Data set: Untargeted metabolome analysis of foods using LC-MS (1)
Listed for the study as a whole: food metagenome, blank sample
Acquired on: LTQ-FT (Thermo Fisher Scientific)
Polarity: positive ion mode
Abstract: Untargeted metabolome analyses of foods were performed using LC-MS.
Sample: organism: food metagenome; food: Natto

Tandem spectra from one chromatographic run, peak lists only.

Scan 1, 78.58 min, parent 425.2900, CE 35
+++ (above 40% of base peak) at m/z 359.3129.
++ (10-40%) at m/z 261.1096, 331.3540, 341.2845, 389.3517, 407.3372.
+ (below 10%) at m/z 127.0471, 150.0203, 158.8297, 200.0343, 223.1004, 225.2506, 237.2003, 241.0457, 243.3089, 245.2175, 247.2406, 263.2346, 267.0652, 268.8257, 279.1365, 284.7674, 293.3202, 299.2908, 301.1682, 305.1844, 313.1392, 319.2065, 323.1429, 326.3004, 335.3882, 343.3865, 347.3372, 353.3269, 368.3708, 416.6723.

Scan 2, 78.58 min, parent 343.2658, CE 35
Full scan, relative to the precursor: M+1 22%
+++ (above 40% of base peak) at m/z 325.2918.
+ (below 10%) at m/z 307.1622.

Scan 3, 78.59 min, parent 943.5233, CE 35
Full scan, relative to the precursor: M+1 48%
+++ (above 40% of base peak) at m/z 393.3035, 793.7712, 925.3109.
++ (10-40%) at m/z 376.4379, 426.4574, 441.4299, 511.4714, 552.1808, 627.9112, 634.2811, 641.4505, 695.5668, 712.6913, 715.4908, 746.4958, 762.2603, 764.5989, 767.6505, 771.5325, 776.5301, 778.7994, 781.7284, 796.3663, 815.3153, 854.2319, 880.4782, 883.3605, 899.2764, 900.7211, 903.0681, 922.6216, 926.1597.
+ (below 10%) at m/z 530.2645, 544.4379, 626.0710, 801.3462.

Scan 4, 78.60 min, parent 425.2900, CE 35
+++ (above 40% of base peak) at m/z 359.3567.
++ (10-40%) at m/z 331.3389, 341.3720, 371.4273, 389.3643, 407.3268.
+ (below 10%) at m/z 145.0033, 187.0462, 218.9403, 241.1916, 243.2360, 245.2925, 247.2422, 255.1763, 275.1855, 277.2167, 287.3336, 295.3469, 301.3089, 313.3610, 316.2175, 327.2627, 347.4016, 353.3398, 354.7961, 362.9949, 377.9415, 406.4037.

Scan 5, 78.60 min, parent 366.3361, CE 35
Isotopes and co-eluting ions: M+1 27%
+++ (above 40% of base peak) at m/z 307.3676.
+ (below 10%) at m/z 348.0706.

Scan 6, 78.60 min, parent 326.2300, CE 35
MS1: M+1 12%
+++ (above 40% of base peak) at m/z 308.2031, 309.3482.
++ (10-40%) at m/z 119.9472, 189.1171, 207.1692, 269.1460, 280.2774.
+ (below 10%) at m/z 102.0430, 123.0433, 161.0742, 186.0534, 233.1076, 242.1983, 270.2725.

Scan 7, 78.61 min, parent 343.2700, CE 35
+++ (above 40% of base peak) at m/z 325.3616.
+ (below 10%) at m/z 269.2013, 297.0959, 307.2010.

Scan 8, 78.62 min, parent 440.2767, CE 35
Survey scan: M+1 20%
+++ (above 40% of base peak) at m/z 299.3255, 422.2597.
+ (below 10%) at m/z 378.9470.

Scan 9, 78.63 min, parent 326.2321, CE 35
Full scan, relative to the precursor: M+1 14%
+++ (above 40% of base peak) at m/z 119.9907, 207.1669, 308.2396, 309.3599.
++ (10-40%) at m/z 189.1702, 270.2384, 280.3324.
+ (below 10%) at m/z 101.9490, 133.1013, 160.9834, 200.1297, 225.0192, 228.1614, 233.0828, 242.2337, 264.2516, 269.2144, 279.7138, 290.3265, 318.1206.

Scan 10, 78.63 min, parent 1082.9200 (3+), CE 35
+++ (above 40% of base peak) at m/z 1929.3138, 1959.2511, 1966.6847.
++ (10-40%) at m/z 1885.1746, 1914.4586, 1916.6979, 1925.6056, 1928.1008, 1930.8185, 1946.4353, 1948.9265, 1961.3684, 1963.7489, 1967.9674, 1975.2039, 1980.5516, 1982.8922, 1991.3822, 1995.2982, 1998.1422.
+ (below 10%) at m/z 1772.2996, 1799.6383, 1844.9259, 1861.0768, 1879.4398, 1884.4655, 1891.4172, 1922.9832, 1935.0370, 1941.9768, 1950.4158, 1956.9221, 1969.9294, 1975.8868, 1976.6578, 1993.4108.

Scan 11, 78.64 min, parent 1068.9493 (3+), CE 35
+++ (above 40% of base peak) at m/z 1932.1722, 1947.2279.
++ (10-40%) at m/z 1852.3912, 1855.2509, 1896.8026, 1903.0809, 1925.6438, 1937.4249, 1959.2542, 1971.3538, 1973.2889, 1979.9027, 1981.9374, 1982.5543, 1985.5046, 1990.0443, 1994.7717, 1996.8844.
+ (below 10%) at m/z 1691.7853, 1815.0890, 1871.7732, 1888.9596, 1904.4303, 1910.2283, 1914.2728, 1921.2516, 1939.7963, 1944.3107, 1948.4299, 1952.4431, 1958.0906, 1966.0520, 1969.3074, 1980.6476, 1997.6793, 1998.3177.

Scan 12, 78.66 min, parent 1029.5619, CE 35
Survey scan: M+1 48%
+++ (above 40% of base peak) at m/z 819.4392, 861.7792, 949.1012, 1010.8904.
++ (10-40%) at m/z 648.5026, 697.5403, 713.9877, 803.3846, 864.6720, 930.5051, 969.4790, 1011.7766.
+ (below 10%) at m/z 394.2609, 824.8649.

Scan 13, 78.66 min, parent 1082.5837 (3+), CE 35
+++ (above 40% of base peak) at m/z 1910.5792, 1961.9137, 1966.0925.
++ (10-40%) at m/z 1915.1290, 1942.1476, 1945.6101, 1984.8510, 1998.0436, 1999.7117.
+ (below 10%) at m/z 1306.0078, 1738.8517, 1761.1428, 1812.2292, 1830.0437, 1840.4431, 1861.7797, 1902.5328, 1913.6545, 1931.4281, 1934.9373, 1944.0651, 1949.7120, 1956.3888, 1958.8268, 1960.0331, 1968.5299, 1971.0040, 1975.9177, 1977.5309, 1983.9076, 1985.7181, 1988.6267, 1992.2335, 1994.3976, 1995.1111.

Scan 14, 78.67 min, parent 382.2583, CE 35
+++ (above 40% of base peak) at m/z 364.3078.
+ (below 10%) at m/z 120.0180, 258.0889, 259.1627, 263.2332, 277.2979, 298.3068, 336.2372.

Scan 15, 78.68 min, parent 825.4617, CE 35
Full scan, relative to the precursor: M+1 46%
+++ (above 40% of base peak) at m/z 423.4650, 581.2613.
++ (10-40%) at m/z 405.3567, 451.4739, 469.3243, 627.3876, 644.8715, 662.5003, 781.4034.
+ (below 10%) at m/z 290.3312, 365.0298, 382.1568, 403.4378, 435.1057, 446.3881, 465.4517, 482.2351, 557.2906, 600.0197, 612.2083, 640.3210, 661.1516, 667.4834, 690.3185, 697.6932, 698.3813, 708.5187, 718.5540, 729.6070, 778.6766, 784.7014, 795.4321, 807.3571.

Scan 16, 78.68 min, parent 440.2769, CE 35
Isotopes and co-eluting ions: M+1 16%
+++ (above 40% of base peak) at m/z 422.3426.
++ (10-40%) at m/z 421.7010.
+ (below 10%) at m/z 268.3018, 275.3019, 411.9640, 431.1224.

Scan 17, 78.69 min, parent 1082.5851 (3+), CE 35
+++ (above 40% of base peak) at m/z 1935.4327, 1956.7159, 1964.5868.
++ (10-40%) at m/z 1795.7758, 1830.1658, 1839.0233, 1882.3964, 1892.2516, 1909.6239, 1916.3015, 1934.2332, 1937.6573, 1944.8112, 1962.0475, 1963.9093, 1979.5819, 1988.8805, 1991.9285, 1993.4270, 1994.2311, 1995.7538.
+ (below 10%) at m/z 734.2773, 1064.7068, 1448.8765, 1718.0424, 1750.9587, 1921.8129, 1942.3699, 1945.9454, 1951.0042, 1962.9779, 1972.2682, 1990.3199, 1996.9568, 1997.6444, 1999.9373.

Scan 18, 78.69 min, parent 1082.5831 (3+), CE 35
+++ (above 40% of base peak) at m/z 1997.2869.
++ (10-40%) at m/z 1924.2389, 1954.2365, 1958.6560, 1994.6545, 1995.9379, 1998.7023.
+ (below 10%) at m/z 1788.3129, 1909.3573, 1927.1283, 1940.6477, 1942.5295, 1943.9095, 1964.1627, 1965.3712, 1968.0436, 1971.4213, 1979.2394, 1981.3673, 1986.9265, 1988.6163, 1990.3903, 1993.3781.

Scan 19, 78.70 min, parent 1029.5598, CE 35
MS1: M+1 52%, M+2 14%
+++ (above 40% of base peak) at m/z 709.6732, 821.5143, 850.9751, 973.9624.
++ (10-40%) at m/z 515.4883, 572.6472, 627.1487, 819.2386, 826.9673, 833.8340, 916.7734.

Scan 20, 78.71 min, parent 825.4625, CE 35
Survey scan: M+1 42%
+++ (above 40% of base peak) at m/z 423.3171, 581.4392.
++ (10-40%) at m/z 405.2469, 599.5172, 645.1597, 663.3806.
+ (below 10%) at m/z 329.3021, 423.9633, 451.2375, 452.5532, 469.4688, 543.1282, 578.0911, 600.3743, 609.2363, 625.4648, 697.7706, 707.4322, 741.5264, 807.3149, 812.2726.

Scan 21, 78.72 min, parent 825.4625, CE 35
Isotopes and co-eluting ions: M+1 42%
+++ (above 40% of base peak) at m/z 581.4172, 582.4538.
++ (10-40%) at m/z 405.3583, 406.4742, 423.3672, 424.3845, 469.2673, 642.0332, 644.9105, 695.2160, 807.9319.
+ (below 10%) at m/z 366.2702, 419.4537, 450.9623, 451.9548, 468.4172, 470.1815, 484.6807, 556.4776, 599.4072, 600.3272, 604.6536, 627.0977, 646.1124, 663.3165, 722.4067, 730.3812, 754.4016, 769.5569, 780.3508, 785.5013, 792.9142, 800.5089, 808.6913, 811.7295, 817.2520.

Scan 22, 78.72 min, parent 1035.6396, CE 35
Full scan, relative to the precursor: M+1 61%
+++ (above 40% of base peak) at m/z 518.4046.
++ (10-40%) at m/z 500.5100.
+ (below 10%) at m/z 532.3992, 696.6640, 701.4158, 720.4220, 724.5778, 761.4778, 822.1179, 840.1079, 870.4344, 919.0815, 976.6846, 999.1455, 999.7715, 1007.3242, 1012.3341.

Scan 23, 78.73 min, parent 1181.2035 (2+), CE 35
+++ (above 40% of base peak) at m/z 671.1514, 770.3093, 954.3541, 1407.7570, 1478.9012, 1591.9352, 1947.3505, 1953.2371, 1959.8962, 1964.8508, 1977.6066, 1981.2488, 1981.9039, 1991.3407, 1997.2050.
++ (10-40%) at m/z 445.0698, 558.1786, 771.3755, 883.4794, 955.3834, 1101.3445, 1113.8004, 1260.7815, 1408.8677, 1479.8461, 1592.9652, 1690.9667, 1909.7643, 1921.1066, 1924.7389, 1971.1981, 1971.8455, 1974.1710, 1975.8909, 1987.0793, 1990.0017.

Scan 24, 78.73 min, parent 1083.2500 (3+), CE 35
+++ (above 40% of base peak) at m/z 1921.0519, 1953.0231, 1977.0510, 1988.1545.
++ (10-40%) at m/z 1854.3959, 1861.5013, 1909.0123, 1910.3978, 1926.3214, 1931.5042, 1957.3431, 1960.8143, 1972.2352, 1985.3459.
+ (below 10%) at m/z 973.1105, 1011.2551, 1120.7567, 1825.9880, 1844.6168, 1853.3134, 1857.9833, 1875.8422, 1890.5057, 1913.6119, 1924.7260, 1940.1570, 1945.9088, 1948.6252, 1958.7435, 1959.4049, 1967.0726, 1968.0162, 1969.6456, 1991.2999, 1992.7357, 1993.8749.

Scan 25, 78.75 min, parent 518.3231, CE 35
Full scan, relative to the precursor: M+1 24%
+++ (above 40% of base peak) at m/z 184.0737, 500.3894.

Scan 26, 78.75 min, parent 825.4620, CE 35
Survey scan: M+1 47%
+++ (above 40% of base peak) at m/z 423.4064, 581.4897.
++ (10-40%) at m/z 405.4240, 451.4005, 469.2361, 510.1074, 580.8811, 627.2448, 644.9678.
+ (below 10%) at m/z 261.2806, 363.1763, 397.4368, 511.4910, 543.2673, 548.4224, 557.3300, 599.2231, 611.2159, 625.2196, 632.5479, 663.0579, 686.3608, 697.5430, 698.4853, 708.7845, 734.4957, 749.8798, 763.0092, 767.4751, 770.5617, 786.1691, 791.7568, 806.8864, 807.5004, 810.6252, 813.4770.

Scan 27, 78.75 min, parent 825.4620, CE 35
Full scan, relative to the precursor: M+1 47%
+++ (above 40% of base peak) at m/z 423.3661, 581.2524, 582.3746, 807.8165.
++ (10-40%) at m/z 424.5035, 469.2869, 511.2943, 600.2177, 627.0926, 628.3231, 645.2166, 646.1500, 727.9283, 742.0535, 808.6478.
+ (below 10%) at m/z 269.2040, 405.9061, 413.3442, 451.2010, 470.1682, 531.5880, 556.2467, 558.7402, 599.4191, 615.2657, 649.7983, 672.6527, 694.6263, 696.2648, 698.2911, 708.5872, 732.8046, 747.2037, 790.7043, 805.0086, 813.8021.

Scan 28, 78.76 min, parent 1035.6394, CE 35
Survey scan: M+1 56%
+++ (above 40% of base peak) at m/z 518.3041, 701.2748.
++ (10-40%) at m/z 500.5095.
+ (below 10%) at m/z 532.3804, 642.5037, 677.6949, 755.6941, 944.9258, 969.9968, 991.8845.

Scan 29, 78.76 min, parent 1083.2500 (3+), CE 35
+++ (above 40% of base peak) at m/z 1912.3347, 1957.6951, 1973.2273, 1984.7268, 1997.1154.
++ (10-40%) at m/z 1882.7273, 1931.3757, 1936.0055, 1938.6321, 1965.6073, 1966.9285, 1972.0057, 1976.4799, 1980.6808, 1983.9254, 1987.8328, 1990.1707.
+ (below 10%) at m/z 1711.7870, 1775.6522, 1778.1082, 1786.1278, 1815.2711, 1819.3196, 1854.1902, 1900.0262, 1927.6705, 1947.7758, 1950.7706, 1952.9000, 1958.3016, 1974.5895, 1979.9510, 1988.4543, 1991.9192, 1994.8129, 1997.8168.

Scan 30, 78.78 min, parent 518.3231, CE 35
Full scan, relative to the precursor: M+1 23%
+++ (above 40% of base peak) at m/z 184.0110, 500.3557.

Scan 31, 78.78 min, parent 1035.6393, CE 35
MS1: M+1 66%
+++ (above 40% of base peak) at m/z 518.4373.
++ (10-40%) at m/z 500.3790, 701.3605.
+ (below 10%) at m/z 532.2865, 642.1765, 831.2258, 866.4167, 976.8428, 979.1960, 991.0178.

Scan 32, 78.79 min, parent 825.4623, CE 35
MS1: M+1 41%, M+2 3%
+++ (above 40% of base peak) at m/z 423.2910, 581.3373, 582.5064.
++ (10-40%) at m/z 338.8208, 405.4611, 452.4010, 469.3964, 496.4661, 596.2477, 608.0425, 628.4810, 645.0684, 676.7098, 722.0406, 752.9393, 757.3553, 758.7319, 763.4412, 766.9330, 767.8522, 789.1513, 799.3495, 808.4340, 813.9387.
+ (below 10%) at m/z 470.0909, 521.3330, 583.3661, 600.3880, 633.4787, 650.4792, 660.5759, 692.5753, 708.7486, 751.4407, 769.6469, 782.3609.

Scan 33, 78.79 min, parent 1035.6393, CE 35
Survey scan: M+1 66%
+++ (above 40% of base peak) at m/z 518.4956.
++ (10-40%) at m/z 500.3824, 501.5147, 519.3317, 580.3510, 701.3368, 702.4995, 955.7200.
+ (below 10%) at m/z 402.1554, 642.3960, 726.3866, 738.4487, 744.2861, 778.5540, 793.3319, 822.5388, 853.8872, 857.9510, 887.5446, 888.9572, 897.8248, 906.4810, 977.6438, 1018.1194.

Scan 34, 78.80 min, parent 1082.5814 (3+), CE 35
+++ (above 40% of base peak) at m/z 1916.4764, 1943.0736, 1994.1586, 1997.6785.
++ (10-40%) at m/z 1873.0304, 1879.9813, 1981.3289, 1988.0297, 1992.0653.
+ (below 10%) at m/z 1064.6926, 1823.3927, 1832.5028, 1852.2239, 1884.1039, 1886.9065, 1890.8196, 1892.5852, 1904.3358, 1922.2050, 1923.0475, 1924.6329, 1927.0912, 1930.3269, 1937.2885, 1949.1204, 1956.3434, 1960.3768, 1962.1327, 1965.5305, 1967.3254, 1968.5963, 1972.8324, 1974.8173, 1978.5819, 1984.1183, 1990.4323.

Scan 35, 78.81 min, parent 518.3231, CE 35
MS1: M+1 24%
+++ (above 40% of base peak) at m/z 184.0792, 500.3787.

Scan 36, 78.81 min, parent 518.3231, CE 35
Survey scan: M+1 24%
+++ (above 40% of base peak) at m/z 184.0173, 500.3670, 501.4250.
+ (below 10%) at m/z 185.1109.

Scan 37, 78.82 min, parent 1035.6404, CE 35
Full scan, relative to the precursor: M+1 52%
+++ (above 40% of base peak) at m/z 518.3220, 519.3121.
++ (10-40%) at m/z 500.3219, 501.5016, 701.2426, 702.3454, 923.7136, 942.4147, 962.9435.
+ (below 10%) at m/z 532.7032, 533.3925, 742.0762, 780.7574, 820.6543, 890.7112, 948.9440, 1005.9254.

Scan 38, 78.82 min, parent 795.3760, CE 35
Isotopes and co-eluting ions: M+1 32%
+++ (above 40% of base peak) at m/z 557.2808, 676.4926.
++ (10-40%) at m/z 347.0347, 422.3577, 439.4139, 470.0839, 512.0646, 516.2948, 520.7258, 633.2844, 681.2897, 682.6010, 684.5909, 690.3084, 695.8489, 697.3787, 708.9520, 716.8713, 758.5877, 760.5042, 766.3174, 776.9651, 777.6449.
+ (below 10%) at m/z 243.1432, 505.2593, 518.5035, 539.5222, 555.6591, 592.1815, 657.9896, 663.3647, 706.5923, 719.5367, 750.9218, 762.2227, 765.6027.

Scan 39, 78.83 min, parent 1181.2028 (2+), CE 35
+++ (above 40% of base peak) at m/z 1870.6600, 1922.3085, 1965.6394, 1975.4338, 1983.2786, 1997.7030.
++ (10-40%) at m/z 445.0151, 558.0924, 671.4001, 770.3299, 883.2960, 954.3811, 1113.6304, 1260.8622, 1407.7963, 1408.7802, 1478.9489, 1480.0480, 1591.8014, 1691.0183, 1916.5192, 1945.4806, 1953.5118, 1955.7174, 1959.6183, 1962.7087, 1964.6625, 1971.4747, 1986.0325, 1994.8663, 1996.3302, 1999.7747.
+ (below 10%) at m/z 1248.5581, 1692.1335, 1800.2634, 1923.6801.

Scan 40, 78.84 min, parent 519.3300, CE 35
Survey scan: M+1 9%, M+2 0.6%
+++ (above 40% of base peak) at m/z 184.0158, 500.3909.
++ (10-40%) at m/z 501.4573.
+ (below 10%) at m/z 185.1205.
